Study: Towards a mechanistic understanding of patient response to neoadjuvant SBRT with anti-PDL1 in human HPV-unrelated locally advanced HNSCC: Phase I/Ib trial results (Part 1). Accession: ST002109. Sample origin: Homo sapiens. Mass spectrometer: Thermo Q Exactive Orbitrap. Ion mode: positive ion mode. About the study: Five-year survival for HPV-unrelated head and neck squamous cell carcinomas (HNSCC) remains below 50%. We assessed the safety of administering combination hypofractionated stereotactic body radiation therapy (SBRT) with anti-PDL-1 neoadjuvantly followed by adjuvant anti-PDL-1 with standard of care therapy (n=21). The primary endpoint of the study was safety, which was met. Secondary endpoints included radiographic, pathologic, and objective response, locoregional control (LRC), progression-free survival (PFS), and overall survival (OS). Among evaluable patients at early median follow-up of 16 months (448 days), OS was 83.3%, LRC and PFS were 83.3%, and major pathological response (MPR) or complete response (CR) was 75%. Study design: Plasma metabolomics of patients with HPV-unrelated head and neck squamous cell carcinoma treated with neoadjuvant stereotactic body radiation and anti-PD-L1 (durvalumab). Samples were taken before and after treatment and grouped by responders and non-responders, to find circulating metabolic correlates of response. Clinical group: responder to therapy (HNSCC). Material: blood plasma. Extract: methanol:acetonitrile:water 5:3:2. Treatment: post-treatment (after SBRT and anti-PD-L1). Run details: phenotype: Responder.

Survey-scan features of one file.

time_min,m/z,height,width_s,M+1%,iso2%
3.43,141.066,1.7e5,34,-,-
3.43,115.087,1.2e5,29,-,-
3.43,92.035,1.2e5,10,-,-
3.43,72.082,1.2e5,29,-,-
3.43,84.032,1.2e5,15,-,-
3.43,173.082,9.7e4,26,-,-
3.43,151.061,9.7e4,29,-,-
3.43,123.092,9.2e4,28,-,-
3.43,128.082,8.9e4,33,-,-
3.43,100.076,8.2e4,33,-,-
3.43,181.108,8.0e4,33,-,-
3.43,133.061,7.7e4,5,-,-
3.43,126.030,6.9e4,9,-,-
3.43,155.092,6.1e4,35,-,-
3.43,179.129,5.8e4,14,-,-
3.43,114.103,5.6e4,28,-,-
3.43,114.055,5.6e4,33,-,-
3.43,99.019,5.6e4,9,-,-
3.43,119.082,5.3e4,4,-,-
3.43,416.364,5.3e4,3,-,-
3.43,83.040,5.3e4,3,-,-
3.43,241.119,5.2e4,10,-,-
3.43,100.027,5.0e4,7,-,-
3.43,94.066,4.7e4,24,-,-
3.43,130.086,4.4e4,33,-,-
3.43,758.567,4.3e4,4,-,-
3.43,125.058,4.3e4,7,-,-
3.43,106.050,4.0e4,27,-,-
3.43,169.108,4.0e4,8,-,-
3.43,125.035,3.7e4,23,-,-
3.43,617.473,3.7e4,5,-,-
3.43,169.072,3.7e4,29,-,-
3.43,150.085,3.7e4,23,-,-
3.43,130.097,3.3e4,21,-,-
3.43,255.231,3.3e4,31,-,-
3.43,73.049,3.3e4,34,-,-
3.43,191.129,3.2e4,28,-,-
3.43,181.144,3.1e4,28,-,-
3.43,156.065,3.0e4,15,-,-
3.43,178.080,2.9e4,9,-,-
3.43,180.113,2.9e4,27,-,-
3.43,234.098,2.7e4,28,-,-
3.43,92.027,2.6e4,3,-,-
3.43,281.164,2.6e4,14,-,-
3.43,732.550,2.6e4,3,-,-
3.43,75.032,2.5e4,4,-,-
3.43,71.025,2.5e4,6,-,-
3.43,281.051,2.4e4,4,-,-
3.43,139.988,2.4e4,3,-,-
3.43,194.103,2.1e4,6,-,-
3.43,166.134,2.1e4,5,-,-
3.43,224.067,2.0e4,4,-,-
3.43,259.130,1.9e4,2,-,-
3.43,170.096,1.8e4,3,-,-
3.44,138.102,2.1e5,30,-,-
3.44,153.077,8.4e4,29,-,-
3.44,119.061,6.8e4,30,-,-
3.44,192.124,6.7e4,23,-,-
3.44,136.074,4.8e4,9,-,-
3.44,154.086,3.0e4,33,-,-
3.44,176.082,2.2e4,7,-,-
3.44,185.082,2.0e4,6,-,-
3.44,119.019,1.4e4,3,-,-
3.44,155.081,3.3e4,34,-,-
3.44,521.136,3.2e4,20,-,-
3.44,129.102,3.1e4,15,-,-
3.44,219.107,3.1e4,28,-,-
3.44,254.247,2.5e4,12,-,-
3.44,131.053,2.4e4,27,-,-
3.44,630.191,1.9e4,3,-,-
3.44,135.092,1.7e4,2,-,-
3.45,178.108,7.1e4,33,-,-
3.45,108.081,3.0e4,10,-,-
3.45,164.105,2.0e4,6,-,-
3.45,170.081,1.8e4,5,-,-
3.45,243.135,1.8e4,2,-,-
3.45,125.082,1.5e5,36,-,-
3.45,141.102,6.6e4,28,-,-
3.45,187.097,6.5e4,27,-,-
3.45,75.064,3.6e4,32,-,-
3.45,85.068,3.5e4,13,-,-
3.45,152.101,2.6e4,2,-,-
3.45,175.061,2.5e4,15,-,-
3.45,240.232,2.1e4,5,-,-
3.46,113.060,5.4e4,4,-,-
3.46,97.053,4.8e4,6,-,-
3.46,667.175,4.5e4,27,-,-
3.46,464.130,2.8e4,29,-,-
3.46,611.166,2.4e4,28,-,-
3.46,159.113,1.7e4,1,-,-
3.47,373.097,8.8e4,35,-,-
3.47,116.107,3.4e4,29,-,-
3.47,370.354,2.4e4,3,-,-
3.48,109.102,1.8e4,3,-,-
3.49,98.061,7.9e4,33,-,-
3.49,113.060,5.9e4,2,-,-
3.49,118.065,3.8e4,24,-,-
3.49,259.130,2.2e4,7,-,-
3.49,356.070,2.0e4,4,-,-
3.49,121.040,2.0e4,4,-,-
3.49,96.081,2.0e4,6,-,-
3.49,139.123,1.8e4,3,-,-
3.49,140.045,2.0e5,31,-,-
3.49,98.048,2.0e5,33,-,-
3.49,142.061,1.8e5,34,-,-
3.49,123.075,1.6e5,34,-,-
3.49,174.090,1.6e5,33,-,-
3.49,195.087,1.3e5,44,-,-
3.49,181.072,1.1e5,23,-,-
3.49,151.074,1.0e5,33,-,-
3.49,205.108,9.8e4,22,-,-
3.49,111.079,9.0e4,32,-,-
3.49,113.035,8.2e4,30,-,-
3.49,141.079,8.1e4,16,-,-
3.49,139.050,7.6e4,27,-,-
3.49,133.063,7.0e4,23,-,-
3.49,189.113,6.3e4,23,-,-
3.49,145.061,5.9e4,23,-,-
3.49,114.092,5.7e4,34,-,-
3.49,168.040,4.8e4,17,-,-
3.49,101.060,4.8e4,25,-,-
3.49,186.077,4.8e4,22,-,-
3.49,446.120,4.6e4,22,-,-
3.49,165.983,4.6e4,6,-,-
3.49,189.077,4.5e4,4,-,-
3.49,279.159,4.0e4,22,-,-
3.49,216.088,3.9e4,22,-,-
3.49,220.083,3.8e4,28,-,-
3.49,594.157,3.6e4,24,-,-
3.49,167.056,3.6e4,22,-,-
3.49,192.100,3.6e4,5,-,-
3.49,176.082,2.1e4,9,-,-
3.49,612.167,1.6e4,3,-,-
3.50,127.050,1.2e5,31,-,-
3.50,117.030,8.2e4,16,-,-
3.50,128.045,5.5e4,23,-,-
3.50,162.066,4.6e4,27,-,-
3.50,143.081,4.4e4,27,-,-
3.50,155.101,3.9e4,10,-,-
3.50,158.056,3.8e4,29,-,-
3.50,86.037,3.1e4,2,-,-
3.50,108.064,2.6e4,20,-,-
3.50,223.988,2.4e4,4,-,-
3.50,168.096,2.0e4,7,-,-
3.50,115.039,1.8e4,3,-,-
3.50,177.109,1.8e4,9,-,-
3.50,131.053,1.8e4,4,-,-
3.50,146.081,1.8e4,3,-,-
3.51,734.567,6.4e4,3,-,-
3.51,617.474,4.8e4,2,-,-
3.51,772.582,4.6e4,8,-,-
3.51,758.567,4.2e4,6,-,-
3.51,748.581,3.5e4,4,-,-
3.51,788.608,3.4e4,9,-,-
3.51,142.134,2.7e4,30,-,-
3.51,114.043,2.4e4,26,-,-
3.51,113.060,5.1e4,2,-,-
3.51,159.113,1.8e4,3,-,-
3.51,213.141,1.7e4,3,-,-
3.51,158.117,1.4e4,4,-,-
3.52,138.995,4.5e4,5,-,-
3.52,176.101,3.7e4,23,-,-
3.52,224.011,3.4e4,11,-,-
3.52,135.092,2.3e4,15,-,-
3.52,555.175,2.0e4,6,-,-
3.52,227.154,1.8e4,5,-,-
3.52,100.113,2.4e4,10,-,-
3.52,550.628,2.2e4,2,-,-
3.52,199.180,1.8e4,9,-,-
3.52,86.024,1.6e4,5,-,-
3.53,174.077,7.7e4,22,-,-
3.53,135.075,3.3e4,23,-,-
3.53,215.128,2.2e4,2,-,-
3.53,118.040,1.8e4,4,-,-
3.53,105.954,1.5e4,3,-,-
3.54,147.079,3.7e4,7,-,-
3.54,231.135,3.3e4,26,-,-
3.54,630.192,2.1e4,2,-,-
3.54,194.140,3.7e4,26,-,-
3.54,151.087,2.4e4,6,-,-
3.54,166.134,1.9e4,3,-,-
3.54,138.055,1.8e4,5,-,-
3.54,281.164,1.7e4,2,-,-
3.55,135.055,2.1e4,3,-,-
3.55,89.071,4.1e4,31,-,-
3.55,119.019,2.2e4,6,-,-
3.55,70.041,1.5e4,1,-,-
3.56,229.119,3.5e4,24,-,-
3.56,148.070,1.3e4,3,-,-
3.57,761.587,1.5e5,2,-,-
3.57,786.599,1.4e5,2,51,-
3.57,584.262,1.3e5,3,-,-
3.57,369.351,1.0e5,2,24,-
3.57,746.568,8.2e4,2,-,-
3.57,299.138,7.7e4,3,-,-
3.57,607.252,2.6e4,2,-,-
3.57,173.078,2.2e4,5,-,-
3.57,187.071,5.8e4,5,-,-
3.57,391.283,4.1e4,4,-,-
3.57,180.124,3.5e4,14,-,-
3.57,144.077,3.2e4,10,-,-
3.57,784.575,3.2e4,3,-,-
3.57,629.193,3.1e4,12,-,-
3.57,413.266,2.9e4,2,-,-
3.57,150.128,2.7e4,3,-,-
3.57,322.077,2.7e4,38,-,-
3.57,374.098,2.5e4,12,-,-
3.57,429.088,1.9e4,2,-,-
3.58,125.054,8.0e4,29,-,-
3.58,207.087,6.3e4,23,-,-
3.58,109.064,5.7e4,16,-,-
3.58,171.149,5.3e4,34,-,-
3.58,130.061,5.3e4,13,-,-
3.58,127.061,3.0e4,7,-,-
3.58,106.053,2.7e4,8,-,-
3.58,155.056,2.2e4,8,-,-
3.58,248.058,1.6e4,2,-,-
3.58,128.058,8.8e4,20,-,-
3.58,170.056,5.0e4,29,-,-
3.58,85.053,2.9e4,6,-,-
3.58,253.216,1.6e4,6,-,-
3.59,157.097,2.9e4,25,-,-
3.60,167.093,2.3e5,30,-,-
3.60,139.074,2.2e5,39,-,-
3.60,112.051,2.2e5,30,-,-
3.60,177.113,2.0e5,25,12,-
3.60,127.087,1.9e5,34,-,-
3.60,74.048,1.6e5,34,-,-
3.60,150.102,1.5e5,30,-,-
3.60,136.050,1.3e5,31,-,-
3.60,191.092,1.2e5,33,-,-
3.60,73.040,1.1e5,15,-,-
3.60,149.095,8.5e4,33,-,-
3.60,106.040,8.3e4,15,-,-
3.60,152.118,7.5e4,26,-,-
3.60,67.030,4.8e4,23,-,-
3.60,111.067,4.6e4,16,-,-
3.60,165.031,4.5e4,11,-,-
3.60,66.035,4.5e4,28,-,-
3.60,215.104,4.1e4,23,-,-
3.60,83.074,3.8e4,22,-,-
3.60,230.103,3.5e4,11,-,-
3.60,194.092,2.9e4,30,-,-
3.60,164.095,2.8e4,23,-,-
3.60,127.074,2.5e4,16,-,-
3.60,101.043,2.4e4,9,-,-
3.60,153.066,2.3e4,18,-,-
3.60,184.957,2.0e4,26,-,-
3.60,158.071,1.8e4,4,-,-
3.60,177.077,2.3e5,33,-,-
3.60,200.093,2.3e5,23,-,-
3.60,202.108,2.1e5,23,13,-
3.60,97.040,1.7e5,33,-,-
3.60,123.079,1.5e5,26,-,-
3.60,79.030,1.3e5,16,-,-
3.60,445.119,1.3e5,33,-,-
3.60,178.085,1.2e5,32,-,-
3.60,206.103,1.2e5,29,-,-
3.60,168.077,1.2e5,32,-,-
3.60,220.119,1.1e5,23,-,-
3.60,164.082,1.1e5,34,-,-
3.60,204.088,9.7e4,27,-,-
3.60,180.100,9.0e4,15,-,-
3.60,73.072,8.8e4,25,-,-
3.60,156.040,8.5e4,10,-,-
3.60,82.042,7.9e4,15,-,-
3.60,157.061,6.9e4,34,-,-
3.60,137.058,6.0e4,25,-,-
3.60,183.087,5.8e4,23,-,-
3.60,149.023,5.7e4,27,-,-
3.60,158.092,5.6e4,13,-,-
3.60,162.102,5.5e4,29,-,-
3.60,82.029,5.1e4,15,-,-
3.60,142.110,5.0e4,4,-,-
3.60,389.111,4.8e4,5,-,-
3.60,110.084,4.6e4,16,-,-
3.60,116.058,4.2e4,23,-,-
3.60,147.078,3.8e4,4,-,-
3.60,83.025,3.5e4,16,-,-
3.60,243.098,3.5e4,11,-,-
3.60,137.095,3.3e4,12,-,-
3.60,178.072,3.1e4,31,-,-
3.60,114.043,3.1e4,9,-,-
3.60,203.092,3.0e4,26,-,-
3.60,257.114,2.9e4,23,-,-
3.60,201.101,2.7e4,23,-,-
3.60,208.083,2.6e4,4,-,-
3.60,126.074,2.5e4,17,-,-
3.60,143.045,2.5e4,33,-,-
3.60,86.074,2.4e4,2,-,-
3.60,595.135,2.2e4,27,-,-
3.60,158.081,2.0e4,6,-,-
3.61,86.037,3.6e4,7,-,-
3.61,192.088,3.2e4,33,-,-
3.61,164.118,3.1e4,30,-,-
3.61,206.140,2.7e4,22,-,-
3.61,176.105,1.7e5,26,-,-
3.61,116.071,7.2e4,46,-,-
3.61,69.054,5.7e4,24,-,-
3.61,215.127,1.8e4,6,-,-
3.61,221.139,1.8e4,4,-,-
3.62,111.075,6.2e4,25,-,-
3.62,114.068,2.9e4,34,-,-
3.62,115.076,2.3e4,10,-,-
3.62,121.076,8.8e4,29,-,-
3.62,113.060,5.6e4,4,-,-
3.62,155.118,3.4e4,13,-,-
3.62,205.096,2.3e4,9,-,-
3.62,212.092,1.7e4,4,-,-
3.63,71.025,2.2e4,8,-,-
3.63,268.263,1.6e4,4,-,-
3.64,125.084,5.5e4,25,-,-
3.64,138.055,2.2e4,3,-,-
3.64,177.109,2.1e4,4,-,-
3.64,243.135,1.7e4,4,-,-
3.64,88.040,7.4e4,32,-,-
3.64,169.145,3.3e4,29,-,-
3.64,70.041,2.6e4,10,-,-
3.65,128.118,2.3e5,13,-,-
3.65,153.113,2.0e5,29,-,-
3.65,70.066,1.9e5,30,-,-
3.65,165.113,1.7e5,29,-,-
3.65,88.076,1.2e5,34,-,-
3.65,140.118,1.0e5,26,-,-
3.65,113.108,9.9e4,20,-,-
3.65,167.129,9.1e4,29,-,-
3.65,125.107,8.7e4,29,-,-
3.65,142.097,7.7e4,29,-,-
3.65,131.045,5.9e4,12,-,-
3.65,86.084,3.7e4,26,-,-
3.65,82.639,3.3e4,9,-,-
3.65,100.087,3.0e4,33,-,-
3.65,173.078,2.3e4,11,-,-
3.65,166.134,2.3e4,8,-,-
3.65,99.092,1.8e5,20,-,-
3.65,102.075,1.2e5,36,-,-
3.65,139.098,6.4e4,29,-,-
3.65,83.040,5.8e4,7,-,-
3.65,185.941,5.0e4,22,-,-
3.65,110.035,4.5e4,27,-,-
3.65,73.077,4.4e4,13,-,-
3.65,103.087,3.7e4,20,-,-
3.65,178.080,2.1e4,10,-,-
3.65,158.154,1.9e4,2,-,-
3.65,150.128,1.8e4,4,-,-
3.66,82.066,1.7e5,33,-,-
3.66,105.045,1.3e5,16,-,-
3.66,79.042,7.9e4,11,-,-
3.66,113.060,5.7e4,6,-,-
3.66,162.077,5.0e4,12,-,-
3.66,178.990,3.5e4,5,-,-
3.66,202.072,3.2e4,11,-,-
3.66,164.069,3.2e4,29,-,-
3.66,81.053,3.1e4,2,-,-
3.66,108.045,3.0e4,29,-,-
3.66,222.098,2.7e4,21,-,-
3.66,151.086,2.4e4,8,-,-
3.66,99.045,2.3e4,4,-,-
3.66,132.065,2.2e4,3,-,-
3.66,119.048,2.1e4,9,-,-
3.66,146.048,1.7e4,5,-,-
3.67,93.045,1.0e5,26,-,-
3.67,132.056,9.0e4,25,-,-
3.67,146.071,8.9e4,26,-,-
3.67,180.090,4.4e4,31,-,-
3.67,86.037,3.0e4,8,-,-
3.67,124.059,2.4e4,14,-,-
3.67,86.074,2.4e4,6,-,-
3.67,155.056,2.3e4,4,-,-
3.67,217.119,2.3e4,6,-,-
3.67,147.066,1.9e5,27,-,-
3.67,123.067,1.8e5,30,-,-
3.67,193.108,1.5e5,31,-,-
3.67,176.093,1.2e5,23,-,-
3.67,159.066,1.1e5,23,-,-
3.67,163.061,1.1e5,23,-,-
3.67,133.051,8.5e4,23,-,-
3.67,139.061,6.9e4,28,-,-
3.67,137.071,6.7e4,29,-,-
3.67,166.061,6.5e4,23,-,-
3.67,182.092,6.5e4,23,-,-
3.67,139.086,6.4e4,31,-,-
3.67,214.108,6.1e4,24,-,-
3.67,121.059,4.8e4,27,-,-
3.67,227.104,4.2e4,6,-,-
3.67,123.043,3.7e4,15,-,-
3.67,189.101,2.9e4,27,-,-
3.67,208.083,2.3e4,3,-,-
3.67,264.090,2.1e4,5,-,-
3.67,151.106,1.9e4,3,-,-
3.67,168.096,1.7e4,4,-,-
3.68,188.093,1.3e5,23,-,-
3.68,372.100,1.3e5,35,-,-
3.68,297.082,1.1e5,47,-,-
3.68,180.076,9.2e4,33,-,-
3.68,137.090,7.3e4,27,-,-
3.68,193.072,7.1e4,32,-,-
3.68,101.108,5.4e4,21,-,-
3.68,224.062,5.3e4,33,-,-
3.68,225.098,4.5e4,22,-,-
